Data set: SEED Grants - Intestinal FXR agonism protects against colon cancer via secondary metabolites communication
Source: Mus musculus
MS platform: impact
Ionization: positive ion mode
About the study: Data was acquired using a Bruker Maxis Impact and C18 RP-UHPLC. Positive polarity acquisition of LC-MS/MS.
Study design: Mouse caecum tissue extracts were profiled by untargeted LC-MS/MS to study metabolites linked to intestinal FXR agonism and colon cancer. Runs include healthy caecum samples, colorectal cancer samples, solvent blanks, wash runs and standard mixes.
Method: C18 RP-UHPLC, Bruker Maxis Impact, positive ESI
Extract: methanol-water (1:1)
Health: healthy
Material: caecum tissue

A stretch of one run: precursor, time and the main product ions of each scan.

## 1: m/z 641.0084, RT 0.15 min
602.0250=100.0% 582.0104=48.1% 364.7695=44.6%
386.9201=44.2% 448.9795=41.2% 437.9565=40.8%
366.0060=40.4% 303.9906=38.8% 204.0920=38.5%
414.8497=38.1% 602.0888=37.3% 488.9276=36.9%
274.0652=35.4% 473.1372=32.3%

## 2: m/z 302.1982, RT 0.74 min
245.1301=100.0% 217.1323=43.2% 102.0916=30.2%
123.1194=26.3% 302.1965=24.2% 81.0693=15.4%
98.0614=13.6% 175.0850=11.7% 153.0986=11.5%
200.1123=10.8% 128.1087=10.6% 199.1005=10.5%
287.1473=8.1% 192.1113=7.9%

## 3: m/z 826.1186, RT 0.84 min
622.0282=100.0% 188.0706=29.4% 623.0316=13.1%
205.0966=8.7%

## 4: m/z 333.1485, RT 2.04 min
149.0587=100.0% 146.0596=44.3% 105.0324=34.6%
144.0822=20.0% 141.0670=14.0% 150.0608=13.1%
118.0670=11.9% 124.0418=10.7% 331.2148=10.5%
106.0400=9.3% 246.1238=7.9% 145.0117=7.8%
132.0815=7.4% 132.1318=7.4%

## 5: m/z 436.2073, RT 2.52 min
162.0922=100.0% 120.0820=28.4% 275.1729=22.2%
112.1145=17.5% 323.1258=16.2% 163.0991=15.9%
324.1303=15.0% 121.0652=10.7% 136.0778=10.5%
376.1181=8.8% 117.0685=8.8% 217.1120=8.6%
188.0717=8.3% 145.0673=8.3%

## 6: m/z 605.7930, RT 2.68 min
201.1237=100.0% 305.1845=18.3% 202.1264=13.1%
272.0919=10.3% 229.0993=9.8% 129.0672=9.7%
175.0720=9.5% 290.0970=9.4% 234.1467=8.1%
147.0776=8.1% 142.0867=8.0% 245.1038=7.8%
359.1197=7.2% 493.2566=7.1%

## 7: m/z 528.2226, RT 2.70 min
164.0569=100.0% 150.0771=94.7% 362.0869=55.8%
136.0623=22.2% 246.1080=11.0% 486.2508=10.9%
151.0810=8.5% 457.2240=7.8% 228.1069=7.0%
173.0937=7.0% 267.1099=6.5% 311.1313=5.5%
171.1126=5.4% 129.1019=5.3%

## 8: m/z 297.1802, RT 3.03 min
139.0507=100.0% 121.0413=36.9% 140.0524=20.8%
84.0820=16.2% 297.1823=14.5% 151.0606=12.5%
202.1068=10.7% 272.1572=9.0% 150.0942=8.9%
169.1077=8.4% 208.1342=8.0% 251.1506=7.9%
226.1707=7.6% 279.1340=7.6%

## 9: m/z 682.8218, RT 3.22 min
622.0270=100.0% 214.1185=27.1% 327.2008=22.7%
623.0311=12.6% 359.1201=10.4% 129.1013=10.2%
385.1455=8.8% 186.1230=8.6% 244.1297=7.5%
494.2223=7.5% 215.1296=6.8% 311.1852=6.4%
136.0746=5.9% 187.1050=5.7%

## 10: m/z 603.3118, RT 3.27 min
234.1242=100.0% 129.1020=48.2% 262.1163=45.5%
120.0809=44.7% 217.0996=32.6% 175.0865=22.2%
358.1713=20.2% 235.1266=18.5% 316.1608=16.5%
200.1398=14.6% 229.1154=14.5% 375.1994=12.6%
199.1885=11.9% 266.1105=11.5%

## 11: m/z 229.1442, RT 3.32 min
214.1205=100.0% 213.1140=59.9% 197.1181=55.7%
196.1117=29.4% 215.1237=21.9% 212.1049=15.2%
185.1184=14.5% 184.1121=14.1% 198.1208=8.7%
170.0945=6.9% 169.0891=5.8%

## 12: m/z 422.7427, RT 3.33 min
201.1227=100.0% 244.0918=62.8% 156.1007=50.7%
199.0726=46.3% 147.1125=30.6% 260.1938=24.1%
155.1188=20.0% 86.0984=19.9% 183.1115=18.9%
228.1374=18.2% 216.0982=18.1% 226.0807=17.9%
200.1391=17.2% 357.1685=16.2%

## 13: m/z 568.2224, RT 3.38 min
197.1182=100.0% 198.1210=20.2% 196.1126=10.5%
183.1044=5.4%

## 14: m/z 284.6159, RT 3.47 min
130.0668=100.0% 197.1174=21.3% 183.1024=20.2%
184.1101=12.2% 131.0649=8.3% 198.1215=8.3%
159.0947=6.3% 132.0800=6.2% 182.0950=5.9%
200.1082=5.7% 261.0492=5.2% 169.0735=4.7%
181.0462=4.6% 205.0183=4.6%

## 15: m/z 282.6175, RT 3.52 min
183.1033=100.0% 197.1171=39.3% 169.0857=12.6%
107.0494=12.4% 198.1269=11.3% 200.1056=10.2%
187.0936=9.1% 184.1062=7.6% 182.1025=7.5%
184.0709=7.5% 179.0837=7.0% 114.0598=6.8%
196.0853=6.8% 176.0950=6.5%

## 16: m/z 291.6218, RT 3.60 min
197.1185=100.0% 211.1330=24.2% 198.1208=24.0%
106.0711=21.3% 183.1034=21.3% 196.1161=10.2%
214.1206=10.1% 146.0624=8.0% 229.1451=7.3%
182.0960=6.9% 132.0429=5.8% 99.0650=5.6%
173.0807=5.4% 212.1057=5.3%

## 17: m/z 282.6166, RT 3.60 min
183.1028=100.0% 197.1184=78.0% 99.0635=22.3%
182.0954=14.4% 198.1258=11.5% 184.1087=11.0%
196.1120=9.4% 200.1052=8.9% 169.0863=6.5%
181.0870=6.0% 184.0749=5.8% 215.1351=4.2%
148.0397=4.1%

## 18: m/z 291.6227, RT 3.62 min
197.1184=100.0% 106.0709=30.0% 211.1331=25.9%
198.1230=17.1% 214.1217=15.4% 212.1378=13.9%
229.1446=10.8% 196.1112=10.7% 183.1029=9.8%
98.0549=8.4% 120.0444=4.7% 182.0934=4.3%
145.0541=4.2%

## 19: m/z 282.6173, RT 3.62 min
183.1011=100.0% 197.1193=74.5% 182.0963=20.1%
211.1329=18.4% 198.1229=16.6% 153.0423=11.3%
133.0949=9.2% 196.1102=9.0% 169.0955=8.9%
177.1698=8.3% 184.1063=8.0% 210.1229=7.9%
201.1111=7.4% 99.0629=6.9%

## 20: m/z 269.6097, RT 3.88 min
183.1031=100.0% 184.1087=62.5% 199.0755=30.9%
166.0755=22.3% 182.0948=15.6% 167.0852=13.2%
200.0752=9.8% 185.1136=7.8% 169.0871=6.4%
168.0833=6.4% 135.0650=6.1% 170.0905=5.4%
202.1034=4.9% 198.0692=4.6%

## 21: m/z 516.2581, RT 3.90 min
227.1285=100.0% 516.2606=72.0% 213.1137=63.9%
197.1161=20.9% 212.1061=18.5% 228.1307=17.2%
226.1220=7.6% 214.1170=6.6% 501.2415=5.4%

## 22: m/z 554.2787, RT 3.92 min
472.2687=100.0% 197.1181=56.3% 183.1054=30.7%
473.2729=29.7% 211.1318=28.3% 198.1212=12.3%
120.0796=11.2% 374.1478=10.7% 226.1144=10.7%
217.1605=10.2% 263.0578=9.8% 215.1433=9.6%
271.1407=8.7% 474.2729=8.3%

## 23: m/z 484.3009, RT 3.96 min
183.1024=100.0% 484.3019=26.2% 182.0970=24.0%
156.0761=14.2% 110.0712=10.1% 438.2953=5.6%

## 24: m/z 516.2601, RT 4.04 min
227.1291=100.0% 197.1189=32.3% 228.1338=24.0%
225.1320=13.6% 183.1044=9.6% 226.1230=9.6%
513.2644=8.5% 448.3394=8.1% 224.1238=7.8%
212.1043=6.7% 211.1344=5.9% 516.2584=5.9%
130.0652=5.7% 213.1095=5.1%

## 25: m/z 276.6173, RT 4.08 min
183.1022=100.0% 197.1178=33.1% 184.1057=14.2%
182.0965=12.1% 198.1245=8.5% 196.1082=5.9%

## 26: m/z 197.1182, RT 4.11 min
197.1175=100.0% 182.0958=92.4% 155.0829=76.1%
181.0895=31.1% 166.0772=25.7% 183.1000=25.6%
154.0786=20.8% 153.0707=11.9% 167.0780=11.7%
168.0955=9.6% 152.0599=7.4% 170.0725=7.0%
195.0972=6.5% 146.9614=5.1%

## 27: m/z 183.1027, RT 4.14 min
183.1029=100.0% 181.0874=75.7% 166.0755=56.9%
167.0756=22.3% 180.0809=15.3% 168.0780=13.5%
165.0691=9.7% 154.0783=6.6% 142.0768=6.0%
169.0638=5.9% 140.0596=5.4% 155.0781=4.1%
169.0818=4.1% 153.0712=3.9%

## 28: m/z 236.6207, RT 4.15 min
183.1029=100.0% 166.0755=31.1% 199.0735=19.5%
184.1069=19.3% 182.0948=14.6% 181.0872=6.4%
167.0818=5.1% 165.0686=4.9% 200.0751=4.4%

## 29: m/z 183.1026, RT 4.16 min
183.1024=100.0% 181.0870=66.4% 166.0766=55.4%
167.0771=21.7% 180.0812=18.1% 168.0808=12.1%
165.0681=11.0% 169.0642=9.5% 157.0965=8.8%
139.0533=8.7% 117.0573=7.7% 154.0666=7.0%
153.0684=6.7% 155.0629=5.7%

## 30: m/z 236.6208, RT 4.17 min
183.1027=100.0% 166.0753=35.1% 184.1082=29.6%
199.0713=26.2% 182.0921=13.0% 167.0849=11.8%
168.0778=10.9% 169.0916=10.1% 128.0461=6.2%
165.0780=5.9% 92.0553=5.9% 155.0836=5.6%
197.1173=5.5% 232.1060=5.4%

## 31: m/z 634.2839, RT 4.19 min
345.1554=100.0% 183.1016=42.7% 346.1612=20.2%
225.1152=19.2% 211.1352=16.7% 207.1009=16.1%
309.1333=14.1% 182.0959=8.8% 327.1479=7.9%
237.1162=6.8% 184.1029=6.4% 634.2798=6.0%
209.1217=5.6% 143.1179=5.4%

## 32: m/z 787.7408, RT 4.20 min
200.1385=100.0% 183.1067=45.1% 129.1053=39.1%
253.1202=19.2% 201.1341=18.9% 243.1373=16.7%
136.0761=16.5% 228.1330=15.5% 304.1319=13.8%
197.1259=13.7% 413.2513=12.1% 261.1610=12.1%
184.1069=11.5% 341.2148=10.7%

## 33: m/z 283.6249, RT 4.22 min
197.1182=100.0% 198.1214=16.9% 211.1339=16.6%
196.1112=9.5% 212.1403=6.2% 183.1043=4.4%
119.0733=4.1%

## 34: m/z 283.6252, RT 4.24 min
197.1184=100.0% 198.1213=14.4% 196.1123=13.8%
211.1340=13.8% 212.1382=6.8% 183.1033=5.3%

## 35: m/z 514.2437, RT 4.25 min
211.1336=100.0% 212.1364=14.8% 197.1185=10.4%
210.1276=6.8%

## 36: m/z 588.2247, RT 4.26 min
197.1181=100.0% 211.1329=72.2% 183.1021=17.2%
198.1232=15.0% 196.1134=13.2% 212.1369=12.1%
506.2526=12.0% 207.1031=9.1% 210.1317=6.4%
281.1403=5.5% 462.2634=5.3% 464.2718=5.3%
255.1212=4.7% 481.2494=4.6%

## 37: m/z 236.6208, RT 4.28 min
183.1023=100.0% 166.0759=21.6% 184.1074=19.9%
199.0735=12.5% 172.0392=12.3% 182.0959=10.5%
144.0446=7.0% 181.0871=6.9% 167.0788=5.8%
165.0703=5.1% 92.0560=4.8% 116.0500=4.6%

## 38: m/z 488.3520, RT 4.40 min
318.2778=100.0% 406.3801=54.6% 389.3509=47.9%
319.2817=30.8% 183.1031=28.9% 407.3810=19.0%
335.3014=11.5% 197.1179=11.2% 390.3563=10.4%
198.1222=7.7% 172.0432=5.8%

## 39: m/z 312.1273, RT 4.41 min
197.1186=100.0% 198.1217=22.8% 182.0949=10.5%
230.1517=8.7% 183.1004=8.3% 196.1079=6.5%
278.0638=4.6%

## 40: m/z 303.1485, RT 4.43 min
197.1178=100.0% 211.1341=56.6% 198.1220=20.2%
212.1395=20.1% 196.1118=12.8% 286.1581=6.6%
119.0722=5.6% 183.1041=5.2% 210.1274=4.9%
230.1553=4.7% 158.0957=4.5%

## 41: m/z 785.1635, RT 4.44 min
785.1637=100.0% 619.1676=18.4% 621.1254=16.2%
591.1676=13.1% 696.1189=11.4% 590.1634=9.5%
620.1660=7.9% 698.1341=7.6% 622.1299=6.9%
714.1298=6.8% 739.1515=6.7% 618.1549=6.3%
783.1708=5.8% 666.1572=5.2%

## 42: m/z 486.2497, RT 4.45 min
197.1192=100.0% 198.1216=38.0% 196.1119=18.0%
183.1025=4.6%

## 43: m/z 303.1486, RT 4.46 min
197.1182=100.0% 211.1333=58.3% 198.1220=19.0%
212.1397=13.5% 196.1106=13.5% 119.0733=6.3%
210.1272=4.9% 230.1539=4.6%

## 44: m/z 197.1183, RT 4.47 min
197.1184=100.0% 155.0841=56.5% 182.0949=49.2%
181.0867=26.8% 154.0759=15.1% 156.0851=11.5%
183.0970=9.8% 166.0743=7.9% 129.0694=5.4%
153.0690=4.8% 195.1015=4.3% 157.0855=3.6%
169.0992=3.6% 180.0786=3.0%

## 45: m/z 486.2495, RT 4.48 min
197.1182=100.0% 198.1215=15.2% 196.1119=10.5%

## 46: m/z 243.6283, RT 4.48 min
183.1020=100.0% 197.1182=25.5% 182.0964=23.9%
184.1087=9.5% 181.0898=7.0% 198.1230=6.7%
196.1116=4.8%

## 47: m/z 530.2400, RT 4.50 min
225.1131=100.0% 183.1020=27.5% 226.1163=14.9%
184.0862=8.6% 224.1067=7.1%

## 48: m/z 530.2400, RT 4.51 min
225.1131=100.0% 183.1018=25.6% 226.1166=17.1%
224.1073=10.3% 184.0860=7.2% 184.1028=6.0%

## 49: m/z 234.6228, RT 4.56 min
183.1029=100.0% 197.1180=82.3% 182.0964=21.9%
172.0393=19.4% 198.1216=17.6% 184.1053=15.6%
200.1030=11.3% 99.0631=10.8% 196.1114=10.6%
144.0440=9.5% 181.0876=6.7% 166.0745=6.2%
91.0456=5.4% 173.0406=4.2%

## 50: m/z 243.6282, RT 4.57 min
197.1178=100.0% 183.1022=99.7% 172.0390=22.6%
182.0955=21.2% 198.1217=19.4% 184.1061=14.6%
144.0441=11.7% 99.0630=11.1% 196.1108=11.1%
200.1049=9.0% 181.0878=7.6% 116.0498=7.5%
166.0755=4.5% 91.0485=4.0%

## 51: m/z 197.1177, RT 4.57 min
197.1178=100.0% 155.0835=65.8% 182.0941=59.4%
181.0865=25.7% 154.0745=10.7% 166.0743=10.5%
183.0982=10.1% 195.1022=8.7% 153.0668=7.7%
156.0880=5.9% 180.0790=3.7% 167.0844=3.6%
194.0926=3.3% 168.0916=2.7%

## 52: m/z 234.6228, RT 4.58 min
183.1024=100.0% 197.1176=69.1% 182.0948=26.5%
172.0396=24.0% 184.1039=21.4% 198.1184=12.5%
116.0490=10.6% 181.0876=9.9% 196.1120=9.4%
200.1055=9.4% 144.0451=8.2% 146.0594=6.6%
170.0741=6.2% 166.0742=6.2%

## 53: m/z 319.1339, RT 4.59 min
211.1330=100.0% 197.1173=49.9% 212.1376=14.8%
198.1228=7.7% 196.1087=6.6% 210.1254=6.1%
195.1026=4.4%

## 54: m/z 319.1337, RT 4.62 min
211.1332=100.0% 197.1177=56.7% 196.1096=23.0%
183.0989=11.9% 278.0652=10.4% 212.1347=9.7%
230.1519=9.3% 198.1232=7.6% 119.0719=6.5%
223.0566=5.9% 195.1024=5.9% 315.1817=5.2%
210.1216=5.2% 213.1428=4.7%

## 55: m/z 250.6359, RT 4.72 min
197.1178=100.0% 198.1213=16.2% 196.1113=11.7%
211.1333=10.5% 182.0942=4.6% 183.1033=4.2%

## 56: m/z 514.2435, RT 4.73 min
225.1127=100.0% 183.1021=29.4% 226.1159=14.7%
211.1333=8.7% 184.0865=7.4% 224.1065=5.7%

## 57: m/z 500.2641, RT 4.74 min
211.1337=100.0% 211.0972=62.8% 197.1180=47.9%
500.2639=19.3% 212.1371=15.9% 210.1272=9.3%
212.1005=8.9% 198.1215=6.2% 196.1119=5.8%

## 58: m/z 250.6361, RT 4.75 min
197.1178=100.0% 198.1217=16.8% 196.1117=11.3%
211.1329=9.4% 182.0921=5.9% 163.0585=5.1%
214.1237=4.8% 212.1404=4.7%

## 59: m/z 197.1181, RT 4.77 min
197.1180=100.0% 155.0843=59.6% 182.0944=56.3%
181.0878=26.1% 154.0774=15.1% 166.0761=9.8%
156.0875=9.7% 195.1018=9.7% 183.0969=9.4%
153.0685=7.5% 168.0915=4.5% 180.0800=2.7%
167.0831=2.4%

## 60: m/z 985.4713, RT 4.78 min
197.1185=100.0% 211.0977=71.6% 500.2267=21.4%
198.1212=19.6% 482.2169=13.6% 212.0997=11.2%
211.1334=11.2% 501.2329=10.3% 196.1123=8.5%
484.2295=7.1% 488.3019=5.4% 502.2443=5.1%
522.2104=4.9% 171.1143=4.8%

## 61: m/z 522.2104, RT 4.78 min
235.1329=100.0% 522.2153=99.4% 211.0977=55.0%
485.3774=51.6% 211.1346=47.9% 197.1167=44.7%
236.1424=43.9% 519.3782=42.2% 501.3733=34.3%
502.3688=29.8% 147.1140=28.8% 503.3734=25.1%
234.1248=20.8% 220.1109=19.4%

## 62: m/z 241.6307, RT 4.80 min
197.1178=100.0% 183.1033=36.2% 211.1331=12.8%
98.0542=12.7% 182.0949=11.6% 198.1203=9.8%
196.1132=8.5% 172.0384=7.2% 166.0748=7.1%
184.1046=6.2% 144.0449=5.7% 106.0699=5.5%
212.1376=5.5% 168.0826=5.0%

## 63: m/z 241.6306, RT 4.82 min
197.1173=100.0% 198.1204=22.8% 211.1320=21.1%
98.0555=16.8% 196.1129=9.0% 166.0740=7.1%
106.0718=7.0% 182.0941=6.6% 163.0623=4.5%
168.0874=4.2% 195.1027=4.2%

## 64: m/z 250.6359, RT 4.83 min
197.1178=100.0% 98.0556=30.2% 211.1335=23.5%
106.0707=17.6% 198.1219=16.8% 196.1115=13.3%
212.1383=5.7% 99.0610=5.4% 172.0389=5.3%
214.1201=5.1% 182.0938=4.5%

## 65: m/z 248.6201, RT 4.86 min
197.1178=100.0% 211.1343=18.0% 198.1217=13.0%
196.1114=9.1% 98.0553=7.8% 212.1396=4.7%
106.0694=4.2% 182.0937=4.1%

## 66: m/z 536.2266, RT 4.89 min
534.3210=100.0% 536.2294=59.3% 197.1183=50.0%
263.0605=40.4% 183.1033=30.4% 445.2348=18.9%
211.1366=17.8% 132.0844=12.8% 159.0799=11.8%
533.3046=11.8% 499.3262=11.6% 516.3089=11.0%
481.2553=10.7% 184.1092=10.1%

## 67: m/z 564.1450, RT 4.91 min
564.1446=100.0% 505.1320=54.2% 506.1336=18.0%
562.1453=5.8% 446.1178=5.3% 507.1323=3.7%
503.1369=2.6%

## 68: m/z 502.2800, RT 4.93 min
197.1179=100.0% 211.1337=94.8% 211.0971=53.4%
502.2797=41.1% 212.1373=19.2% 198.1215=12.3%
196.1120=10.8% 212.1018=9.7% 210.1279=6.7%
183.1023=5.7%

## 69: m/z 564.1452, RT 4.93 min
564.1443=100.0% 505.1320=62.5% 506.1347=17.8%
446.1172=5.7% 562.1517=5.1% 503.1383=4.0%
507.1424=3.0%

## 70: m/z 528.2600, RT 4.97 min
239.1284=100.0% 225.1122=46.0% 183.1024=36.5%
184.0869=19.8% 240.1331=13.4% 211.1360=10.7%
238.1217=9.6% 211.0957=9.2% 525.3181=7.6%
465.2536=6.4% 224.1069=5.3% 526.3162=5.1%
241.1058=5.0% 447.2459=4.1%

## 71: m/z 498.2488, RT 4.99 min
211.1335=100.0% 197.1175=19.4% 212.1366=14.0%
211.0976=11.7% 210.1269=7.1%

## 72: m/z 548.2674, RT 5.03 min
211.1333=100.0% 197.1181=19.2% 210.1255=12.3%
212.1378=12.3% 456.2743=6.8% 225.1137=5.9%
211.0950=5.3% 195.1073=4.5%

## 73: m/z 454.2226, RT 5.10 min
183.1025=100.0% 184.1058=15.6% 182.0973=10.7%

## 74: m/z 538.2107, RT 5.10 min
183.1017=100.0% 263.0591=37.4% 184.1045=13.2%
264.0625=6.9% 182.0969=4.3%

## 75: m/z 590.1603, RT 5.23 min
590.1606=100.0% 531.1469=52.6% 532.1495=16.7%
197.1183=8.0% 588.1644=4.7% 472.1355=4.0%
533.1534=3.5% 529.1533=3.3%

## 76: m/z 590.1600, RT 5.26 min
590.1599=100.0% 531.1475=47.2% 532.1505=15.6%
588.1646=5.6% 533.1525=3.2% 529.1542=3.1%
472.1341=3.1%

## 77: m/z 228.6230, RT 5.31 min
183.1024=100.0% 166.0754=34.5% 184.1071=19.9%
199.0730=18.3% 182.0961=13.8% 167.0798=8.7%
181.0863=8.2% 165.0691=7.8% 174.0545=6.8%

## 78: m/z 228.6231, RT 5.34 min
183.1025=100.0% 166.0751=49.3% 199.0762=37.4%
184.1055=19.3% 167.0767=16.0% 182.0954=14.5%
181.0862=13.1% 174.0575=7.6% 148.9641=7.5%
168.0766=6.3% 147.0445=5.7% 141.0559=5.0%
163.0591=4.7% 148.0888=4.5%

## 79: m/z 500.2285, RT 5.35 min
211.0978=100.0% 197.1182=20.8% 211.1339=18.2%
212.1011=16.8% 227.1276=12.4% 210.0903=8.3%
183.1033=6.7% 184.0892=4.2%

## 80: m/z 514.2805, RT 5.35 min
227.1285=100.0% 514.2794=97.8% 213.1126=89.5%
228.1326=17.9% 212.1062=17.8% 214.1170=15.4%
499.2576=13.1% 196.1107=6.9% 226.1212=6.4%
500.2578=5.6%

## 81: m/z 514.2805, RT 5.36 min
227.1281=100.0% 213.1134=77.8% 514.2795=67.8%
214.1165=16.8% 212.1055=16.5% 228.1331=14.8%
225.1124=13.8% 499.2565=11.5% 196.1119=9.7%
226.1217=8.8% 211.1337=7.2% 197.1156=6.0%
183.1009=5.3% 500.2589=4.1%

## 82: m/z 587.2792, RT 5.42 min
211.1336=100.0% 212.1373=17.9% 210.1275=8.4%
531.1486=7.7%

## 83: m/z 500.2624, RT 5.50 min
211.1337=100.0% 197.1178=77.9% 500.2648=62.9%
374.1971=25.8% 212.1385=24.6% 227.1282=20.2%
198.1224=13.0% 183.1044=9.9% 226.1077=9.6%
387.1690=7.6% 402.1937=6.1% 209.0828=5.7%
375.2018=4.4%

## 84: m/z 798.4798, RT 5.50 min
197.1181=100.0% 409.1625=28.9% 198.1195=11.4%
196.1125=7.6% 486.2533=7.0% 159.0922=5.3%
410.1603=4.6% 136.0765=4.5% 120.0818=4.2%

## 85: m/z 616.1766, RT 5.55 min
616.1755=100.0% 557.1626=44.9% 558.1659=15.0%
614.1815=5.4% 555.1674=3.0% 559.1682=2.5%
498.1497=2.5%

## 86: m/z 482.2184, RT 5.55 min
211.0974=100.0% 212.1007=11.1% 183.1017=10.5%
211.1333=7.7% 184.0851=6.7% 210.0926=5.9%
197.1190=5.0% 212.1359=4.8%

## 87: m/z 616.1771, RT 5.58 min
616.1762=100.0% 557.1628=48.9% 558.1658=16.7%
614.1816=5.9% 498.1499=3.8% 555.1676=3.1%
559.1685=2.9%

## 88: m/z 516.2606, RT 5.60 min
241.1081=100.0% 199.0971=55.1% 211.1340=16.2%
242.1113=15.2% 240.1036=8.3% 200.1008=7.0%
197.1190=6.9% 198.0918=5.7%

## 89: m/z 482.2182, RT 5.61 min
211.0978=100.0% 197.1185=37.3% 183.1034=15.5%
149.0973=11.9% 212.0974=10.3% 211.1331=9.4%
198.1245=8.7% 201.1585=8.5% 196.1105=8.3%
110.0710=8.2% 210.0965=7.4% 147.1212=6.3%
203.0943=5.1% 403.2973=4.7%

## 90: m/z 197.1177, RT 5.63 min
197.1172=100.0% 155.0831=78.6% 182.0946=69.4%
181.0850=22.2% 166.0760=17.4% 154.0751=15.9%
195.1003=12.1% 156.0866=10.2% 183.0960=7.1%
157.0892=7.0% 153.0712=6.5% 182.1237=5.0%
108.0549=4.7% 167.0739=4.0%

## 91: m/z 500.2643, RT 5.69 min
227.1288=100.0% 212.1043=42.2% 197.1192=23.6%
211.1336=22.9% 500.2701=19.9% 274.1440=10.9%
228.1311=9.8% 212.1364=8.2% 211.0955=6.8%
226.1255=6.5% 213.1115=6.1% 217.1565=5.7%
175.1465=5.3% 203.1408=5.2%
